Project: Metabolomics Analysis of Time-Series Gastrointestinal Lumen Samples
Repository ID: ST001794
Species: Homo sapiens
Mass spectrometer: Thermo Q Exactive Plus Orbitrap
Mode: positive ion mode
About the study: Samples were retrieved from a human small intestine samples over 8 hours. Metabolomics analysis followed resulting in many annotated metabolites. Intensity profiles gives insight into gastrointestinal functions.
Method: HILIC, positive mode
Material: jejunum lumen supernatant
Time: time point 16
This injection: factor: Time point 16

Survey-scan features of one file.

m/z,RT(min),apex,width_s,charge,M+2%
97.040,1.57,7.8e5,2,-,-
214.031,1.57,5.9e5,7,-,-
86.060,1.57,5.0e5,2,-,-
468.283,1.58,7.5e5,3,1,-
513.341,1.58,4.4e5,3,1,-
124.076,1.59,2.8e5,3,-,-
88.112,1.60,8.9e5,3,-,-
123.100,1.60,7.4e5,3,-,-
74.097,1.62,2.1e6,6,-,-
214.102,1.62,9.2e5,68,-,-
214.147,1.62,5.9e5,34,-,-
123.100,1.62,8.9e5,6,-,-
280.049,1.62,6.8e5,4,1,-
118.086,1.62,4.6e5,3,-,-
214.145,1.62,4.4e5,5,-,-
412.245,1.62,2.8e5,4,1,-
181.072,1.64,1.0e6,3,-,-
240.181,1.65,2.3e6,2,1,-
133.086,1.65,6.2e5,2,-,-
89.060,1.65,5.0e5,3,-,-
177.112,1.65,3.8e5,2,-,-
434.076,1.66,8.3e5,3,1,-
412.107,1.66,3.4e5,3,1,-
79.021,1.67,7.0e5,1,-,-
326.379,1.67,4.7e5,2,1,-
152.071,1.69,2.2e6,2,-,-
79.021,1.69,1.5e6,1,-,-
307.096,1.69,3.0e5,4,-,-
279.065,1.69,1.9e6,4,1,4
182.082,1.69,1.3e6,3,1,-
256.176,1.70,2.1e6,2,1,-
277.086,1.70,9.4e5,4,1,-
322.144,1.70,8.2e5,5,1,-
123.100,1.70,6.9e5,3,-,-
284.207,1.70,2.7e5,2,-,-
88.112,1.71,8.4e5,7,-,-
254.010,1.71,6.1e5,4,1,-
110.060,1.71,4.1e5,3,-,-
153.074,1.71,2.8e5,3,-,-
89.060,1.72,1.4e6,2,1,-
